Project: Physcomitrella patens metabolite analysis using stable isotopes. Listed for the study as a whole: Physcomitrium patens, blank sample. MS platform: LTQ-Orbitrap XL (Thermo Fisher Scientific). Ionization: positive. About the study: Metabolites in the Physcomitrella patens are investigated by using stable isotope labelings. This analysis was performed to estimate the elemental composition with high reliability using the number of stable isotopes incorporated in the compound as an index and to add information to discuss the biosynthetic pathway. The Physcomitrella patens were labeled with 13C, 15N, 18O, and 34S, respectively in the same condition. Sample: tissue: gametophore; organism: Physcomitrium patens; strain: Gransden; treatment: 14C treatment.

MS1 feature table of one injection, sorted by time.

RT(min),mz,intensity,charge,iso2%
18.31,164.042,1.1e5,-,-
18.31,262.184,7.1e4,-,-
18.31,261.181,6.8e4,-,-
18.31,263.188,4.5e4,-,-
18.35,299.076,1.7e5,-,-
18.35,300.080,1.5e5,-,-
18.35,362.136,1.1e5,1,6
18.35,301.083,9.1e4,-,-
18.35,165.046,6.2e4,-,-
18.35,181.050,6.0e4,1,-
18.35,302.086,4.1e4,-,-
18.35,395.025,2.9e4,-,-
18.39,452.213,7.0e4,-,-
18.39,453.216,5.6e4,-,-
18.39,327.201,3.2e4,-,-
18.39,454.220,2.9e4,-,-
18.43,344.228,1.3e5,1,-
18.43,488.271,9.4e4,-,-
18.43,489.274,7.0e4,1,-
18.43,372.259,4.6e4,-,-
18.43,770.271,4.3e4,1,53
18.43,371.641,3.2e4,1,-
18.43,309.191,3.0e4,-,-
18.43,471.244,3.0e4,-,-
18.46,738.281,6.2e4,-,-
18.46,456.244,5.8e4,-,-
18.46,739.284,5.1e4,1,43
18.49,299.142,2.0e5,-,-
18.49,300.146,7.5e4,-,-
18.49,166.086,6.1e4,-,-
18.49,706.311,4.8e4,-,-
18.49,457.247,4.6e4,-,-
18.49,707.315,4.1e4,1,-
18.49,301.149,3.3e4,-,-
18.49,251.096,3.2e4,-,-
18.52,279.210,7.3e4,1,-
18.52,300.199,7.1e4,2,-
18.52,668.238,6.4e4,-,-
18.52,669.242,5.7e4,1,41
18.52,421.154,5.2e4,-,-
